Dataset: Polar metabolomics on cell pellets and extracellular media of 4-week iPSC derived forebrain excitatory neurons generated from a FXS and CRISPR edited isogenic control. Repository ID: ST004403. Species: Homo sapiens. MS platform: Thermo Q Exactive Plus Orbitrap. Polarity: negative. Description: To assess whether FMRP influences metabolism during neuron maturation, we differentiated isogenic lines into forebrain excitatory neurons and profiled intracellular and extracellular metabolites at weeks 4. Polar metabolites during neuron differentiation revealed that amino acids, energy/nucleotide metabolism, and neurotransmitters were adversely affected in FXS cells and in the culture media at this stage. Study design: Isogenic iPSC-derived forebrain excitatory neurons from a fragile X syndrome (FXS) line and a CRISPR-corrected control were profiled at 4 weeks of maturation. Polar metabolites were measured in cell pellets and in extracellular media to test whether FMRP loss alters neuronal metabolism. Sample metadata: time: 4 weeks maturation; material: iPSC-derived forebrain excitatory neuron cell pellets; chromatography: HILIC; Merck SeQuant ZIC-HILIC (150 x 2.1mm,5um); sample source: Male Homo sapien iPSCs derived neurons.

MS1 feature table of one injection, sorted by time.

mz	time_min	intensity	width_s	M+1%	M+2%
196.012	9.82	9.0e5	16	-	-
152.985	9.82	6.4e5	14	-	-
80.964	9.82	5.8e5	4	-	-
566.052	9.82	3.3e5	16	-	-
391.967	9.82	2.4e5	12	-	-
138.019	9.82	2.1e5	42	-	-
96.008	9.84	1.0e6	34	-	-
76.003	9.84	1.0e6	6	-	-
139.050	9.84	9.7e5	24	-	-
117.020	9.84	9.3e5	17	-	-
113.034	9.84	8.4e5	26	-	-
94.029	9.84	7.8e5	46	-	-
132.019	9.84	7.2e5	17	-	-
104.024	9.84	5.9e5	23	-	-
115.014	9.84	5.6e5	13	-	-
135.019	9.84	5.5e5	24	-	-
143.035	9.84	5.0e5	30	-	-
180.077	9.84	4.9e5	30	-	-
176.057	9.84	4.7e5	23	-	-
239.105	9.84	4.3e5	9	-	-
226.073	9.84	4.3e5	11	-	-
97.003	9.84	4.1e5	23	-	-
153.030	9.84	4.0e5	36	-	-
189.041	9.84	3.9e5	11	-	-
229.084	9.84	3.9e5	11	-	-
230.068	9.84	3.9e5	3	-	-
269.116	9.84	3.6e5	3	-	-
244.084	9.84	3.5e5	10	-	-
155.045	9.84	3.4e5	13	-	-
168.041	9.84	3.3e5	17	-	-
180.041	9.84	3.3e5	20	-	-
122.071	9.84	3.2e5	24	-	-
182.056	9.84	3.1e5	11	-	-
106.048	9.84	3.1e5	10	-	-
108.044	9.84	3.1e5	104	-	-
251.105	9.84	3.0e5	4	-	-
127.014	9.84	3.0e5	23	-	-
187.073	9.84	2.9e5	19	-	-
257.116	9.84	2.9e5	11	-	-
267.100	9.84	2.9e5	9	-	-
